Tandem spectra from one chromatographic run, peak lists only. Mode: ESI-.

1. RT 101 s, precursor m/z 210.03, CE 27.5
192.05 (100)

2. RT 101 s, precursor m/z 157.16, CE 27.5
115.00 (100) 157.03 (50)

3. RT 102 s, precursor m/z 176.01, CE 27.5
128.99 (1) 132.08 (1) 146.91 (1) 148.04 (5) 148.96 (1) 176.02 (100)

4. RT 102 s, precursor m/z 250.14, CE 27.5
78.85 (97) 126.04 (8) 169.96 (15) 177.07 (22) 179.32 (7) 179.93 (100) 181.04 (4) 206.07 (9) 232.04 (32) 233.08 (4)

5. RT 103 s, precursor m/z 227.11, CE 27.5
183.04 (100) 184.10 (9)

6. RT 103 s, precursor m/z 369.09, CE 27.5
180.96 (17) 199.17 (64) 201.94 (64) 243.04 (62) 249.00 (20) 261.04 (42) 271.20 (23) 278.99 (20) 296.15 (13) 352.02 (100)

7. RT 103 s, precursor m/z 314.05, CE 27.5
270.05 (100)

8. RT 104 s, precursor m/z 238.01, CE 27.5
194.03 (100)

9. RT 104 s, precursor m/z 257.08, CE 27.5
99.93 (7) 123.97 (15) 124.97 (100) 139.17 (6) 167.00 (27) 196.18 (17) 214.16 (19) 238.07 (17) 239.03 (5) 240.14 (43)

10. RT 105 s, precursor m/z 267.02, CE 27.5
150.93 (100) 151.87 (7) 177.10 (4)

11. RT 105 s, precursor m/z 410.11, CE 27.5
229.15 (4) 273.05 (7) 290.01 (100) 349.19 (6) 375.15 (3) 392.27 (26) 393.12 (79)

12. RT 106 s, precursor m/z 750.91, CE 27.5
540.36 (54) 630.14 (25) 660.26 (30) 706.20 (26) 707.06 (42) 719.48 (22) 720.28 (63) 730.06 (42) 732.09 (100) 733.24 (68)

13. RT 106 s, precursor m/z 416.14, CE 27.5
125.05 (100) 206.02 (6) 223.06 (15) 230.05 (37) 290.08 (23) 372.15 (7) 373.12 (29) 374.09 (32) 398.33 (8) 399.18 (25)

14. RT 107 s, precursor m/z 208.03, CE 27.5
108.93 (100) 110.00 (5) 166.07 (21) 207.97 (18)

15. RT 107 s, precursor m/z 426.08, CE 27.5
134.95 (100) 158.09 (14) 176.03 (9) 217.88 (13) 230.10 (24) 290.02 (59) 291.19 (8) 347.23 (11) 384.09 (16) 407.03 (6)

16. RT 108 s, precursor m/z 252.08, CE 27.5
87.95 (19) 119.07 (14) 146.00 (17) 163.01 (13) 179.96 (16) 208.04 (100) 209.16 (14) 233.03 (4) 233.97 (5)

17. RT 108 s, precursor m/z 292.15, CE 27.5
101.08 (5) 130.08 (13) 160.97 (6) 172.16 (5) 202.08 (100) 232.05 (9) 244.04 (41) 274.00 (8)

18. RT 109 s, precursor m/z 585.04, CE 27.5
202.07 (17) 244.15 (6) 292.04 (100)

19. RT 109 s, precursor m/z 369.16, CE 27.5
181.10 (11) 199.08 (41) 202.05 (34) 243.05 (30) 248.97 (11) 261.11 (21) 271.15 (10) 279.21 (10) 341.08 (10) 352.06 (100)

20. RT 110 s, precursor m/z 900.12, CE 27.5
427.17 (17) 517.10 (28) 607.14 (100)

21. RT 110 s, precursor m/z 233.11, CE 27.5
152.95 (100) 153.97 (5)

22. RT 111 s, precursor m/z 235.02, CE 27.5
80.99 (5) 96.94 (3) 153.02 (61) 153.98 (100) 155.04 (9)

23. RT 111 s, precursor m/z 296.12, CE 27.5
132.90 (8) 150.00 (100) 151.04 (6) 191.08 (4) 206.08 (11) 264.15 (6) 278.15 (4)

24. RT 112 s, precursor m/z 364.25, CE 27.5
217.12 (3) 277.12 (100) 278.10 (10)

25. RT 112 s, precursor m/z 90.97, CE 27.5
58.91 (7) 70.93 (8) 88.95 (3) 90.92 (100)

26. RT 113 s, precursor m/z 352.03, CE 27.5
308.04 (100) 309.02 (3) 334.09 (5)

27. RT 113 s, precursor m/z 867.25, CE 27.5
411.22 (48) 584.07 (39) 776.04 (49) 823.21 (43) 827.58 (32) 830.87 (44) 835.27 (31) 848.57 (56) 849.36 (100) 850.19 (75)

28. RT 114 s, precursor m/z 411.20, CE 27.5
127.88 (100) 129.01 (7) 133.90 (78) 281.53 (9) 282.14 (19) 366.08 (4) 367.04 (5) 393.13 (9) 394.17 (6) 401.73 (4)

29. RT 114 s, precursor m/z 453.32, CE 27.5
187.12 (4) 213.17 (4) 221.03 (7) 231.05 (100) 232.09 (7) 337.22 (6) 433.98 (3) 435.15 (7)

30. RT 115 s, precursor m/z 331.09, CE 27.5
249.07 (25) 250.41 (11) 251.04 (100) 252.19 (14) 312.16 (3) 313.16 (3)

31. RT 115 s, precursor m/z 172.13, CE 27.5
154.11 (100) 172.02 (21)

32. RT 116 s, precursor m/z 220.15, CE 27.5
128.00 (39) 129.04 (5) 148.03 (5) 172.00 (100) 172.97 (8) 175.07 (15) 176.12 (24)

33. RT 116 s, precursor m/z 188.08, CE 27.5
100.01 (8) 115.99 (26) 126.04 (6) 143.96 (100) 170.03 (3) 188.12 (13)

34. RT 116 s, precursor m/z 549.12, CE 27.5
190.04 (33) 192.13 (13) 196.08 (23) 310.20 (19) 343.11 (12) 352.06 (52) 353.17 (9) 354.18 (44) 358.19 (68) 387.04 (100)

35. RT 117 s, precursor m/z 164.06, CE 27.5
147.01 (100) 164.11 (86)

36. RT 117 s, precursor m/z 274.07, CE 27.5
192.00 (6) 194.07 (100) 195.04 (5)

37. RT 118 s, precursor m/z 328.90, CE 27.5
163.96 (100)

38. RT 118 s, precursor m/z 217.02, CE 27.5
79.89 (6) 80.88 (14) 137.02 (100) 138.05 (6) 216.94 (8)

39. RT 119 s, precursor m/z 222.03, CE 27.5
177.98 (100) 204.05 (6)

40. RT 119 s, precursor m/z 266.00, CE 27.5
134.02 (100)

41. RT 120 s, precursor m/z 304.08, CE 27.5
222.07 (20) 223.35 (5) 224.03 (100) 225.09 (11)

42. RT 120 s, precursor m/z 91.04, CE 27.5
59.06 (6) 70.95 (7) 89.02 (4) 90.97 (100)

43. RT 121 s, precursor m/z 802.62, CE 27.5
581.34 (29) 636.00 (32) 637.21 (26) 646.16 (27) 758.48 (31) 765.14 (27) 770.09 (80) 771.33 (61) 783.39 (100) 784.20 (51)

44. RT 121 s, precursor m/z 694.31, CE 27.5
561.07 (12) 573.91 (7) 583.08 (100) 584.05 (11) 663.35 (22) 664.01 (29) 670.63 (25) 676.34 (29) 677.09 (24) 685.45 (99)

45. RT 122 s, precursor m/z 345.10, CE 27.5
263.10 (19) 265.10 (100) 266.05 (14)

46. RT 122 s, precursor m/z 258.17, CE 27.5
145.00 (87) 146.03 (7) 214.09 (100) 215.05 (15) 216.11 (7) 240.14 (3)

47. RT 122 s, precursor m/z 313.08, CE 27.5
233.04 (100) 234.12 (13)

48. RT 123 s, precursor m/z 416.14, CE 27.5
206.04 (6) 223.13 (17) 292.11 (100) 336.16 (63) 354.11 (13) 355.16 (5) 372.13 (13) 381.08 (9) 398.00 (26) 399.14 (46)

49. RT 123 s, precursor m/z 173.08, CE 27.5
79.88 (9) 92.99 (28) 108.92 (3) 128.91 (2) 131.10 (3) 145.94 (17) 147.07 (2) 154.00 (10) 155.04 (3) 172.87 (100)

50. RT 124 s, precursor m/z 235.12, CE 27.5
73.95 (9) 160.00 (100) 161.04 (5) 190.99 (55) 192.16 (3)

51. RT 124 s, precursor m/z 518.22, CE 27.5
193.98 (100)

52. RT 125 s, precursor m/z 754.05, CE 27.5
518.17 (100)

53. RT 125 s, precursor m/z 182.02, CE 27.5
137.92 (100) 139.04 (6)

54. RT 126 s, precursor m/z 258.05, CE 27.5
80.91 (6) 130.93 (5) 145.08 (4) 178.05 (100) 179.19 (11) 213.10 (5) 213.96 (8) 238.98 (5)

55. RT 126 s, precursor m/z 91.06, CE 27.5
58.99 (7) 70.96 (8) 88.95 (3) 90.97 (100)

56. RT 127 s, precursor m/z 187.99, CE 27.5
144.00 (100)

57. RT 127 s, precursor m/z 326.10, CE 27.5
164.11 (15) 236.04 (100) 266.04 (6) 278.16 (49) 308.05 (5)

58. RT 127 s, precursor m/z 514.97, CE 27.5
164.11 (6) 188.00 (100) 236.07 (11) 278.05 (5) 326.10 (67)

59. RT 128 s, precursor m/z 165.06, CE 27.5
146.92 (100) 147.97 (5) 165.11 (13)

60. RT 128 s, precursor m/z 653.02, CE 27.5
235.93 (23) 278.09 (7) 325.97 (100)

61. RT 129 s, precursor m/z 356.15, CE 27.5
194.14 (100)

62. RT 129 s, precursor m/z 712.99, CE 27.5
356.06 (100)

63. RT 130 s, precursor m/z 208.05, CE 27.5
119.01 (4) 120.04 (18) 121.08 (8) 145.01 (4) 146.07 (7) 164.02 (100) 190.00 (6)

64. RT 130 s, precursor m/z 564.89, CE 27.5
194.10 (9) 355.49 (9) 356.16 (100)

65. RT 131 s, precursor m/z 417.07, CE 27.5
207.08 (6) 208.23 (100)

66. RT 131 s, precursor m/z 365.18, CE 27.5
203.08 (19) 245.15 (3) 275.08 (100) 305.08 (8) 316.99 (29) 347.13 (4)

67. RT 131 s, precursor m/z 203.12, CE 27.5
116.05 (30) 142.03 (14) 158.20 (16) 159.03 (100) 160.10 (5) 172.99 (3) 185.92 (28)

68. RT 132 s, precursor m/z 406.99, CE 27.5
203.15 (100)

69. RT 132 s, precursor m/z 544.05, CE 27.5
203.05 (100)

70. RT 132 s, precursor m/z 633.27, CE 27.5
429.18 (100) 430.30 (31)

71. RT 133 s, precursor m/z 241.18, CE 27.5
197.04 (100) 198.12 (9)

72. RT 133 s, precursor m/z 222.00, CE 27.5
178.04 (100)

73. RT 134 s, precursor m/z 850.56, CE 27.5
491.29 (23) 645.22 (32) 647.15 (25) 687.89 (27) 739.65 (40) 748.08 (26) 789.72 (36) 831.46 (100) 833.06 (23) 840.65 (25)

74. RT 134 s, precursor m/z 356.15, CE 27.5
194.05 (100)

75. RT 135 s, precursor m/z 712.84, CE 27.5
354.03 (4) 356.07 (100) 662.61 (5) 667.04 (4) 668.13 (4) 680.61 (4) 694.46 (5)

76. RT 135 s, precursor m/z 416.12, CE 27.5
373.20 (6) 398.39 (14) 399.12 (100)

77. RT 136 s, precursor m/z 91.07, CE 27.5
58.98 (5) 61.06 (1) 70.90 (7) 88.91 (5) 90.90 (100)

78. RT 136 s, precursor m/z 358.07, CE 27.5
122.00 (100) 194.09 (26) 195.00 (35)

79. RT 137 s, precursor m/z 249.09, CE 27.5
112.99 (4) 130.96 (100) 173.97 (8) 205.10 (3)

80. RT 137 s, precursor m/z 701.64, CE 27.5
568.07 (11) 581.44 (4) 590.10 (68) 590.95 (8) 670.56 (30) 671.42 (7) 677.62 (14) 683.35 (16) 683.96 (20) 692.59 (100)

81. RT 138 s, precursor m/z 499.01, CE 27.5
249.07 (100)

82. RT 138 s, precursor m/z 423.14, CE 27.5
217.04 (100) 218.14 (8) 261.07 (7) 379.06 (31) 380.19 (4)

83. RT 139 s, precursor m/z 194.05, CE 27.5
122.88 (100) 134.98 (19) 193.96 (84)

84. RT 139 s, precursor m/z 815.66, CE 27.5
775.74 (12) 784.65 (100) 785.51 (20) 788.74 (14) 793.64 (33) 794.48 (6) 797.69 (88) 798.53 (11) 806.47 (46) 807.10 (25)

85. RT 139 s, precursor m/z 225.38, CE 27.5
80.94 (19) 82.94 (100) 83.99 (6) 125.08 (4) 143.01 (23) 181.25 (5) 207.15 (56) 208.21 (12) 209.04 (4)

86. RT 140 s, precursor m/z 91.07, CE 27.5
59.02 (7) 70.89 (11) 88.99 (4) 90.96 (100)

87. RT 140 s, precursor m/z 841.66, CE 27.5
689.49 (39) 730.74 (53) 774.29 (53) 778.54 (51) 783.33 (80) 797.46 (41) 809.89 (100) 818.00 (51) 822.04 (39) 823.39 (99)

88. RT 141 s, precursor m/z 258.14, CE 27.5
73.98 (4) 170.05 (3) 178.09 (5) 199.01 (100) 200.05 (4) 212.16 (3) 212.92 (3) 240.00 (20) 241.00 (4)

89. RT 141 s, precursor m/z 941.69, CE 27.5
581.98 (56) 718.85 (41) 781.92 (42) 849.49 (53) 895.20 (48) 897.58 (100) 904.35 (46) 909.15 (58) 923.28 (56) 924.14 (62)

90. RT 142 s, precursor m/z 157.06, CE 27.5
86.86 (1) 100.96 (1) 111.88 (1) 113.00 (7) 114.12 (2) 138.14 (2) 139.10 (4) 157.05 (100)

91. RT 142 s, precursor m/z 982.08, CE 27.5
731.84 (68) 806.30 (42) 849.98 (64) 850.97 (60) 901.54 (41) 951.41 (50) 959.04 (51) 960.55 (94) 963.10 (100) 965.54 (79)

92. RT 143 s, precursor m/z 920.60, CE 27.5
860.58 (49) 875.29 (69) 878.86 (58) 888.06 (63) 889.05 (100) 889.75 (62) 897.95 (49) 899.12 (35) 901.55 (47) 904.27 (49)

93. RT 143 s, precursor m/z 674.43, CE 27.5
537.31 (32) 577.44 (58) 598.89 (46) 629.29 (39) 630.13 (66) 631.06 (87) 641.90 (35) 655.35 (79) 656.10 (100) 657.02 (41)

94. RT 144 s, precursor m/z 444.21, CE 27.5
190.10 (3) 192.08 (21) 207.06 (8) 383.08 (28) 400.08 (100) 401.22 (3) 427.07 (59)

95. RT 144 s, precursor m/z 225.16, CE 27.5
80.97 (13) 82.95 (100) 84.05 (3) 124.85 (6) 143.08 (24) 181.29 (3) 191.99 (4) 207.11 (46) 208.14 (6) 209.01 (3)

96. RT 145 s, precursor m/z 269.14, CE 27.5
130.86 (47) 176.03 (3) 181.08 (5) 194.03 (13) 207.19 (7) 225.04 (43) 241.09 (4) 251.04 (100) 252.13 (8) 255.06 (15)

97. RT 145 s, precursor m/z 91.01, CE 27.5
59.06 (5) 70.91 (9) 88.89 (3) 90.89 (100)

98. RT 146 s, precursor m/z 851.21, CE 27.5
499.11 (15) 741.37 (12) 801.64 (7) 820.18 (100) 821.11 (25) 829.05 (23) 832.84 (35) 833.60 (48) 841.88 (29) 842.52 (12)

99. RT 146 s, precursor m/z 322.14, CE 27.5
159.92 (100) 160.96 (9)

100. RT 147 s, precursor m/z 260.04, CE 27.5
131.03 (100) 132.06 (3) 186.11 (7) 199.09 (6) 216.01 (8) 217.11 (25)

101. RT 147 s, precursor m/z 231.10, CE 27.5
73.95 (79) 155.98 (100) 187.02 (6)

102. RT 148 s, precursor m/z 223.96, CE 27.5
191.98 (100)

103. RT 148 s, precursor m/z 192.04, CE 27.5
121.04 (12) 132.91 (10) 148.91 (8) 149.91 (100) 151.11 (9) 165.00 (6) 172.95 (4) 174.01 (33) 175.06 (4) 192.02 (61)

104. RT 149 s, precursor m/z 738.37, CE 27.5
492.87 (33) 659.42 (49) 691.77 (44) 705.98 (69) 706.89 (100) 715.81 (50) 719.25 (87) 720.14 (44) 721.29 (84) 738.26 (38)

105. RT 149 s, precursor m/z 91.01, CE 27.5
58.94 (6) 70.99 (7) 88.90 (3) 90.98 (100)

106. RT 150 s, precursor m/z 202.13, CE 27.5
114.08 (6) 130.01 (25) 140.15 (6) 157.98 (100) 159.10 (6) 184.14 (4)

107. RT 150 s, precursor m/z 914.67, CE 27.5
792.91 (10) 793.81 (4) 795.09 (25) 795.94 (4) 802.03 (100) 803.00 (12) 803.74 (34) 804.58 (38) 895.14 (4) 896.49 (5)

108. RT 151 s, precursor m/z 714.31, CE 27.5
521.21 (38) 640.11 (43) 667.25 (45) 668.43 (44) 669.55 (69) 670.37 (72) 682.17 (34) 683.36 (41) 692.53 (100) 695.23 (30)

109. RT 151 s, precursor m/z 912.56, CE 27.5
792.66 (14) 801.59 (100) 802.39 (12)

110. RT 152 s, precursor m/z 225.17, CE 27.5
80.96 (16) 82.96 (100) 124.94 (11) 143.09 (24) 177.98 (9) 180.00 (6) 192.04 (35) 194.07 (7) 207.09 (61) 208.18 (9)

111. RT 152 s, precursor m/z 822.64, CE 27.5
782.69 (14) 791.65 (100) 792.52 (19) 795.39 (9) 796.20 (9) 800.51 (21) 801.36 (7) 804.66 (92) 805.51 (14) 813.55 (45)

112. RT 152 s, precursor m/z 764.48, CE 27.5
652.51 (29) 653.73 (54) 718.76 (34) 733.23 (67) 736.37 (30) 741.25 (25) 745.10 (41) 746.47 (100) 747.43 (21) 748.27 (29)

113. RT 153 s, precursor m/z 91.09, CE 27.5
58.99 (7) 70.87 (9) 88.94 (3) 90.93 (100)

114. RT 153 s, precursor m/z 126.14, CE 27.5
125.20 (23) 126.06 (100)

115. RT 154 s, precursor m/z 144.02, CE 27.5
99.09 (1) 143.96 (100)

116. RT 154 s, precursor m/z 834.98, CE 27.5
718.50 (20) 719.51 (20) 736.25 (14) 790.63 (24) 812.46 (26) 815.43 (93) 816.32 (100) 817.53 (29) 824.90 (53) 825.59 (22)

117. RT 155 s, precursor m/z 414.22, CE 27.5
190.03 (18) 334.12 (5) 341.07 (47) 342.13 (8) 352.27 (4) 353.17 (28) 354.23 (4) 396.30 (33) 397.10 (100) 398.14 (11)

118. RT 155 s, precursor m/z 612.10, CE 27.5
302.07 (100) 309.11 (28) 555.48 (22) 567.46 (28) 576.41 (27) 581.09 (89) 589.05 (26) 593.11 (75) 594.25 (94) 602.66 (31)

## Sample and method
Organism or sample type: Rattus norvegicus
Acquired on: Thermo Q Exactive Orbitrap
Preparation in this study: Brain hemisphere flash frozen in liquid nitrogen; reversed phase ACE Excel 2 C18-PFP column (100 x 2.1 mm, 2 um); Thermo Q Exactive Orbitrap, positive and negative modes.
Material: brain tissue
Method: negative mode, reversed phase C18-PFP
This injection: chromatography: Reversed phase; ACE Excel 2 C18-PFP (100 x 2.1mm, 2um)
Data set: Cocaine administration and withdrawal
